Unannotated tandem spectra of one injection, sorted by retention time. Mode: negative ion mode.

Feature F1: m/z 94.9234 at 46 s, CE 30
        MZ  Abundance
   76.9684         23
   90.1076         16
   94.9236        100

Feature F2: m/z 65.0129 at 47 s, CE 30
        MZ  Abundance
   64.0051          2
   65.0129        100

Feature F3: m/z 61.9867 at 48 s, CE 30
        MZ  Abundance
   61.9867        100

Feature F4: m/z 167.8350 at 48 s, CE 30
        MZ  Abundance
  132.8661        100
  167.8346         19

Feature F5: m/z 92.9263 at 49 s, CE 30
        MZ  Abundance
   51.2736          9
   56.2751          8
   70.4644         11
   82.9600         10
   92.9264        100

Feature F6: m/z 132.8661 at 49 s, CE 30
        MZ  Abundance
   71.0114          1
  132.8660        100

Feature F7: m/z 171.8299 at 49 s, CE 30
        MZ  Abundance
  134.8637         94
  136.8610        100
  171.8295         39

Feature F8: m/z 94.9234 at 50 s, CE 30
        MZ  Abundance
   76.9683         38
   81.8672         25
   94.9236        100

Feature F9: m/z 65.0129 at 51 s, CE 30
        MZ  Abundance
   58.1390          1
   65.0129        100

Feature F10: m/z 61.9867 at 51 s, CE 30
        MZ  Abundance
   61.9867        100

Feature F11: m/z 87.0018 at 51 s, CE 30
        MZ  Abundance
   52.6417          1
   55.1654          1
   70.8469          1
   77.5739          1
   87.0018        100

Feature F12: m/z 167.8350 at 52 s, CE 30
        MZ  Abundance
  132.8661        100
  167.8349         19

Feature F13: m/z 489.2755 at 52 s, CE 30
        MZ  Abundance
  283.1090        100

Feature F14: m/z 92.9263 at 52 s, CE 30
        MZ  Abundance
   66.8875          9
   78.2047         10
   92.9262        100

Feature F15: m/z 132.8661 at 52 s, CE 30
        MZ  Abundance
   52.6212          1
   52.6244          2
   53.6643          1
  101.3188          2
  132.8661        100

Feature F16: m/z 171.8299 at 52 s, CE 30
        MZ  Abundance
  134.8637        100
  136.8610         90
  171.8300         33

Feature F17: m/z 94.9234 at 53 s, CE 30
        MZ  Abundance
   76.9683         36
   94.9233        100

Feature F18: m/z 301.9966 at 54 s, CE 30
        MZ  Abundance
  111.9997         41
  222.0470         44
  231.9937        100
  301.9973         97

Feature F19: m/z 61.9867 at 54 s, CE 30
        MZ  Abundance
   61.9867        100

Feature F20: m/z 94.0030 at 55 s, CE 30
        MZ  Abundance
   64.0050         60
   68.9597         14
   85.9474         15
   94.0028        100

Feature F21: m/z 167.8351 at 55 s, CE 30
        MZ  Abundance
  132.8661        100
  167.8351         24

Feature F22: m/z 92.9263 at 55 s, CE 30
        MZ  Abundance
   65.0128         18
   79.8828         13
   83.8953         14
   92.9264        100

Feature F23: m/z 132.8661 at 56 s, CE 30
        MZ  Abundance
  125.3928          2
  132.8660        100

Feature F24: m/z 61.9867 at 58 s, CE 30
        MZ  Abundance
   61.9867        100

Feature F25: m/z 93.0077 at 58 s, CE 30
        MZ  Abundance
   65.0129         42
   65.9968         13
   93.0077        100

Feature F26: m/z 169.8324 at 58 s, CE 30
        MZ  Abundance
  132.8661         29
  134.8636        100
  169.8326         26

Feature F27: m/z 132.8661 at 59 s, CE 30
        MZ  Abundance
   96.1219          2
  108.8643          2
  132.8661        100

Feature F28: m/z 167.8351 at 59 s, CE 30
        MZ  Abundance
  132.8661        100
  167.8349         20

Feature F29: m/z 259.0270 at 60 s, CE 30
        MZ  Abundance
   79.9559          9
  179.0334         72
  179.0697        100
  259.0272         68

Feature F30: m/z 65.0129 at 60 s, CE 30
        MZ  Abundance
   64.0050          4
   65.0129        100

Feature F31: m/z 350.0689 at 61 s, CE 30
        MZ  Abundance
  270.0806          4
  270.1122        100
  350.0694         24

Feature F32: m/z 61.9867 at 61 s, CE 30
        MZ  Abundance
   61.9867        100

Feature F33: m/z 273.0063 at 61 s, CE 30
        MZ  Abundance
  149.0595         19
  191.0335         47
  192.9958          5
  193.0498        100
  197.8727         18
  273.0073         52

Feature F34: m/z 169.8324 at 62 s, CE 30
        MZ  Abundance
  132.8661         34
  134.8636        100
  169.8323         27

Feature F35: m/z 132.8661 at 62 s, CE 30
        MZ  Abundance
   53.4888          1
   95.8197          1
  101.9442          1
  132.8661        100

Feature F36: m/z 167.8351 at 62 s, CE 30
        MZ  Abundance
  132.8661        100
  167.8351         23

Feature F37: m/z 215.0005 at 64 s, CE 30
        MZ  Abundance
  135.0435        100
  178.9007          8

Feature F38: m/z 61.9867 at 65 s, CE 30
        MZ  Abundance
   61.9867        100

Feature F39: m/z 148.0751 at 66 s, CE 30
        MZ  Abundance
  120.0801         22
  132.0443          3
  148.0750        100

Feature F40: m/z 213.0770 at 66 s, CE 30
        MZ  Abundance
   63.9609          4
   64.9687         12
   92.0491          1
  142.0041          2
  147.0995          4
  149.1149         10
  177.9001          1
  197.9899          2
  207.9811          1
  213.0775        100

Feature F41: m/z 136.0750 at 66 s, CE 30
        MZ  Abundance
   51.9494          7
   71.9640          7
   95.0486         11
  121.0517        100
  128.9049          7
  136.0748         76

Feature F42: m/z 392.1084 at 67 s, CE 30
        MZ  Abundance
   61.9867        100
  199.7977          6

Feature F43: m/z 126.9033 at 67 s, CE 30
        MZ  Abundance
   71.0486          1
  126.9033        100

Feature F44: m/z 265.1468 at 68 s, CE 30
        MZ  Abundance
   96.9584         38
  265.1467        100

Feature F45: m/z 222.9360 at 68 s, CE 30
        MZ  Abundance
  126.9033        100

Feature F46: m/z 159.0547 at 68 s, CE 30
        MZ  Abundance
   57.9740          5
   65.9971          3
   90.0332          2
   99.9243          4
  100.9242         24
  132.0442          5
  132.9202         10
  159.0547        100

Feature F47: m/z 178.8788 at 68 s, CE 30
        MZ  Abundance
   57.9741         44
  114.9346         49
  178.8788        100

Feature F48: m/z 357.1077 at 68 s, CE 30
        MZ  Abundance
  127.0379         14
  146.0597         17
  153.0174        100
  215.0816         28
  253.0975         22
  257.0908         41
  269.1288         14
  271.1077         57
  313.1176         42
  357.1069         74

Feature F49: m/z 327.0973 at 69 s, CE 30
        MZ  Abundance
  159.0543         37
  215.0814        100
  225.0783         60
  239.0809         38
  240.1010         94
  247.0602         35
  254.1057         55
  255.1129         64
  268.0850         38
  327.0968         90

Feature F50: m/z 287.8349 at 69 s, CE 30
        MZ  Abundance
   57.9741          8
  229.8595        100

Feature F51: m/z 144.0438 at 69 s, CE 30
        MZ  Abundance
   66.6020          3
   70.7108          2
   80.3476          3
   92.1150          2
  115.9201          2
  144.0438        100

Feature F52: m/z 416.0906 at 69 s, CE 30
        MZ  Abundance
   50.0388          8
   57.9741        100
   96.9102         10
  164.9931          9
  182.8314          8
  202.9885         13
  223.8302          9
  305.1212         10
  313.3166         10
  346.2687          9

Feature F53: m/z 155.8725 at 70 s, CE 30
        MZ  Abundance
   57.9741         88
  155.8735        100

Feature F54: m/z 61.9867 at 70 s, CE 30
        MZ  Abundance
   61.9867        100

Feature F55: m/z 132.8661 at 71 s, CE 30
        MZ  Abundance
   55.9361          2
  101.8723          2
  128.8631          2
  132.8661        100

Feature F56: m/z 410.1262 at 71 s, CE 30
        MZ  Abundance
   79.9559         30
  162.0307          5
  163.0384        100
  166.1227          5
  215.0011         14
  242.9955         30
  244.0026         23
  330.1700         10
  410.1264         69

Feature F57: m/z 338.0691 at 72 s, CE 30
        MZ  Abundance
  258.1124        100
  338.0691         33

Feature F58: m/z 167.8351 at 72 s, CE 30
        MZ  Abundance
  132.8661        100
  167.8353         18

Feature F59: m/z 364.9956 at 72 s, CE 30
        MZ  Abundance
  285.0392        100
  364.9956          9

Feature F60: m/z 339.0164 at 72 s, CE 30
        MZ  Abundance
  196.1698          6
  214.1799        100
  215.0704         19
  240.1593         40
  259.0601         62
  259.1140         15
  339.0165          8

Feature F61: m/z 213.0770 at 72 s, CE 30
        MZ  Abundance
   63.9608          5
   64.9687         12
   93.0521          2
  142.0031          1
  147.0988          6
  149.1149         10
  177.9021          2
  197.9902         29
  213.0768        100

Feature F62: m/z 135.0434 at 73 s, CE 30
        MZ  Abundance
  107.0479          2
  135.0434        100

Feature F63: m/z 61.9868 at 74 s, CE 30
        MZ  Abundance
   61.9867        100

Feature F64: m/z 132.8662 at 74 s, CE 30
        MZ  Abundance
   56.5588          2
   64.4072          2
   71.3479          2
   74.8082          2
   82.8104          2
   86.3541          2
  110.9946          2
  114.9120          2
  127.5365          2
  132.8661        100

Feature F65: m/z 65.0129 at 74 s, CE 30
        MZ  Abundance
   64.0052          2
   65.0129        100

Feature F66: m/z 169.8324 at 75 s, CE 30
        MZ  Abundance
  132.8663         32
  134.8637        100
  169.8325         31

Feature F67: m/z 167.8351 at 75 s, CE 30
        MZ  Abundance
  132.8662        100
  167.8350         21

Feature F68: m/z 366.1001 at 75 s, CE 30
        MZ  Abundance
  271.1201         37
  286.1435        100
  366.0998         31

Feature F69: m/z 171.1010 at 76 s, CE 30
        MZ  Abundance
   58.0515          5
   83.9794          5
  134.8638         66
  136.8612         72
  153.0904          8
  171.1009        100

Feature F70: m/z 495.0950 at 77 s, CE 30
        MZ  Abundance
   59.0123          3
   79.9559         25
   96.9584          5
  151.0382         52
  280.0732         15
  295.0953         21
  325.1069         15
  343.1158          4
  415.1398         17
  495.0952        100

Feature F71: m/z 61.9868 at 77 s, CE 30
        MZ  Abundance
   61.9867        100

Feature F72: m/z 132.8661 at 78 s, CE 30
        MZ  Abundance
   76.5374          1
   82.4147          1
   85.6946          1
   90.8059          1
   98.4409          1
  109.3345          2
  119.8261          1
  132.8661        100

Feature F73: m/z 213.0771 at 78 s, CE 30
        MZ  Abundance
   59.0122          1
   63.9609          5
   64.9687         12
  142.0027          1
  145.1783          1
  147.0992          2
  149.1155          8
  177.9018          2
  213.0768        100

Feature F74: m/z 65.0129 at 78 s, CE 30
        MZ  Abundance
   64.0051          1
   65.0129        100

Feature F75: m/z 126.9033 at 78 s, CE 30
        MZ  Abundance
  126.8752          1
  126.8799          1
  126.9032        100
  126.9255          1

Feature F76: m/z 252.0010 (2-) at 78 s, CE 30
        MZ  Abundance
   79.9557        100
  123.0075         12
  124.0149         27
  137.0224         12
  202.9641          7
  204.4919         19
  212.0032          9
  212.0227         58
  216.9795         43
  252.0007         54

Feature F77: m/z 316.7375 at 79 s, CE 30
        MZ  Abundance
   79.1822          1
  126.9033          6
  316.7375        100

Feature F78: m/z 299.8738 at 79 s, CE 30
        MZ  Abundance
  126.9033        100
  254.8160          6

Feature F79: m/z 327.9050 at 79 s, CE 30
        MZ  Abundance
  126.9033        100

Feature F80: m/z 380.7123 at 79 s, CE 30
        MZ  Abundance
  126.9033        100
  380.7123         16

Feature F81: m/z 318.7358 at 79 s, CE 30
        MZ  Abundance
  126.9033          6
  201.1625          1
  318.7358        100

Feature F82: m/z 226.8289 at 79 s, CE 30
        MZ  Abundance
   99.9241         37
  226.8288        100

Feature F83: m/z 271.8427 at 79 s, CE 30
        MZ  Abundance
  126.9033        100
  254.8162         10
  271.8426          9

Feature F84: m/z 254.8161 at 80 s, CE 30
        MZ  Abundance
  126.9033        100
  175.0230          4
  254.8158         15

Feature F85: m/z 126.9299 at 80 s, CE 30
        MZ  Abundance
  126.8746          1
  126.9033        100
  126.9257          1

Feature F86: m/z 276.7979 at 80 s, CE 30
        MZ  Abundance
   55.7031          3
  126.9033         70
  203.2120          3
  276.7981        100

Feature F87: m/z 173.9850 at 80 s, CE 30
        MZ  Abundance
   94.0281        100
  173.9850         58

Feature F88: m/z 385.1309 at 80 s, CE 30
        MZ  Abundance
   79.9557         22
   80.9635          3
   87.8620          1
  136.0512          2
  149.0598          1
  198.2180          2
  198.2375          2
  229.0162         18
  305.1753          9
  385.1310        100

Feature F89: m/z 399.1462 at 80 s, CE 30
        MZ  Abundance
   79.9557         44
  243.0323          6
  319.1899          7
  399.1463        100

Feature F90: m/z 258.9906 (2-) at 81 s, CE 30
        MZ  Abundance
   56.3131          9
   63.5881         11
   79.9556         54
  175.0235         11
  201.1573         21
  203.9910         13
  211.4996         98
  219.0127        100
  274.4352         11
  343.0434         23

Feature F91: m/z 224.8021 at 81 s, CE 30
        MZ  Abundance
   85.9772          1
  126.9035         16
  151.0577          1
  172.0909          1
  181.0163          1
  182.0216          6
  224.8022        100

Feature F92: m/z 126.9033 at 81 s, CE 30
        MZ  Abundance
   82.9944          1
  126.9033        100

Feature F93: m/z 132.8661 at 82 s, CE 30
        MZ  Abundance
  132.8661        100
  132.8973          2

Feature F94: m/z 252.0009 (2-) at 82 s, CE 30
        MZ  Abundance
   69.2675          8
   79.9557        100
  123.0070         11
  124.0151         14
  128.0752          8
  212.0214         68
  212.5240         10
  216.9804         34
  252.0004         62
  316.7331         10

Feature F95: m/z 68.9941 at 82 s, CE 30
        MZ  Abundance
   68.9941        100

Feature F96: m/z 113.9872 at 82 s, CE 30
        MZ  Abundance
   56.5860          7
   60.3115          6
   68.9941         79
   69.9975        100
   71.2534          7
   90.9421          9
   93.5087          8

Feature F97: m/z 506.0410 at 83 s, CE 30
        MZ  Abundance
  198.0666          7
  329.1016         21
  409.0584        100

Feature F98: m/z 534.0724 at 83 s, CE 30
        MZ  Abundance
  329.1008         18
  409.0582        100

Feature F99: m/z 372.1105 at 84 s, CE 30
        MZ  Abundance
   79.9557         14
   80.9633          4
  292.1541         65
  372.1104        100

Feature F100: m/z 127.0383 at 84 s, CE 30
        MZ  Abundance
   81.6114          6
   82.3849          7
   83.0486         15
  127.0382        100

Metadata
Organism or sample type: Homo sapiens
Instrument: Thermo Q Exactive Plus Orbitrap
Time: time point 12
Method: HILIC, negative mode
Material: jejunum lumen supernatant
Sample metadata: factor: Time point 12
Study: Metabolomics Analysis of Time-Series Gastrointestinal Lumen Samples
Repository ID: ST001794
